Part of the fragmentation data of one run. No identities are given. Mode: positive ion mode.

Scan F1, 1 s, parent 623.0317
<moz>289.9292 290.9138 331.9429 351.9512 353.9457 373.9572 393.9628 413.9706 415.9654 455.9828 457.9789 475.9891 477.9849 478.9846 540.0040 541.0070 558.0154 623.0317</moz>
<relInt>6 4 9 6 4 4 19 12 12 15 5 17 32 4 85 9 27 100</relInt>

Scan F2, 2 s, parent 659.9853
<moz>236.8673 325.1974 327.2260 340.1848 341.1990 342.2010 343.1755 343.2139 344.2164 345.2372 355.1756 358.1962 493.2277 526.8529 602.0292 603.0204 622.0358 657.9857</moz>
<relInt>5 7 12 15 100 23 12 51 6 8 10 6 6 5 15 7 7 9</relInt>

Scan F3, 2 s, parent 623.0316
<moz>269.9222 289.9301 290.9138 331.9434 351.9504 353.9463 393.9633 413.9705 415.9654 455.9823 457.9790 475.9888 477.9851 478.9821 540.0038 541.0067 558.0148 623.0317</moz>
<relInt>4 5 4 10 6 4 18 11 10 15 6 18 31 4 82 9 25 100</relInt>

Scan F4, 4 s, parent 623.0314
<moz>125.9641 269.9230 289.9299 290.9157 331.9435 351.9505 373.9554 393.9635 413.9701 415.9651 455.9822 457.9780 475.9902 477.9847 540.0037 541.0063 558.0147 623.0319</moz>
<relInt>4 4 6 4 10 6 4 21 11 11 17 6 18 33 85 10 28 100</relInt>

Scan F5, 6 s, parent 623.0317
<moz>287.9332 289.9305 331.9431 351.9508 353.9453 373.9557 393.9638 395.9588 413.9699 415.9657 455.9815 457.9774 475.9890 477.9844 540.0037 541.0056 558.0154 623.0317</moz>
<relInt>4 7 10 7 5 4 20 5 13 12 19 6 21 35 90 9 30 100</relInt>

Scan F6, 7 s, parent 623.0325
<moz>269.9233 289.9304 331.9435 333.9392 351.9506 373.9572 393.9632 395.9595 413.9702 415.9663 455.9823 457.9779 475.9893 477.9854 540.0040 541.0074 558.0153 623.0314</moz>
<relInt>4 5 9 3 7 4 18 3 10 12 16 4 18 30 77 8 25 100</relInt>

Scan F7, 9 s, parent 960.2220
<moz>339.1829 340.1858 341.1989 342.2015 343.2119 357.1934 358.1990 359.2070 644.0117 645.0129</moz>
<relInt>70 15 63 13 5 12 3 2 100 20</relInt>

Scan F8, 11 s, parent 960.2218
<moz>339.1818 340.1875 341.1970 342.2019 343.2092 357.1924 359.2116 622.0303 644.0115 645.0109 646.0167</moz>
<relInt>62 17 50 13 5 9 3 5 100 15 2</relInt>

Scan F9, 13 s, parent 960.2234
<moz>90.9415 339.1835 340.1848 341.1982 342.1985 343.2185 344.2155 357.1945 480.8528 644.0098 645.0245</moz>
<relInt>3 46 14 52 11 5 5 9 3 100 10</relInt>

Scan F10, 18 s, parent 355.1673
<moz>93.0390 97.0330 107.0547 111.0145 111.0511 121.0378 137.0311 139.0479 145.0734 151.0489 201.0260 277.1252 305.1212 323.1349 324.1384 337.1470 353.1473 355.1662</moz>
<relInt>7 8 12 8 7 8 9 8 11 13 7 14 17 100 15 15 15 38</relInt>

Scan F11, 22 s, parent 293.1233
<moz>91.0205 107.0180 107.0563 117.0400 119.0566 133.0742 135.0536 143.0597 145.0378 151.0492 157.0785 159.0571 171.0969 191.0457 237.0953 275.1118 276.1124 293.1220</moz>
<relInt>5 3 11 3 4 4 4 6 4 5 4 4 6 5 3 34 5 100</relInt>

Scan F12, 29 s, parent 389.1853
<moz>107.0547 123.0519 145.0743 149.0727 151.0528 161.0754 165.0653 173.0732 189.0696 191.0121 215.0837 331.1409 333.1181 343.1392 343.1740 373.1856 387.1694 389.1855</moz>
<relInt>8 6 7 6 8 5 6 6 6 6 6 14 7 9 6 8 31 100</relInt>

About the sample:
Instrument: maXis
This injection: extract: dichloromethane-methanol (1:1); run type: standard; method: C18 reverse phase, ESI positive, maXis
Study: Sarcophyton coral samples from Palau
Tags: coral
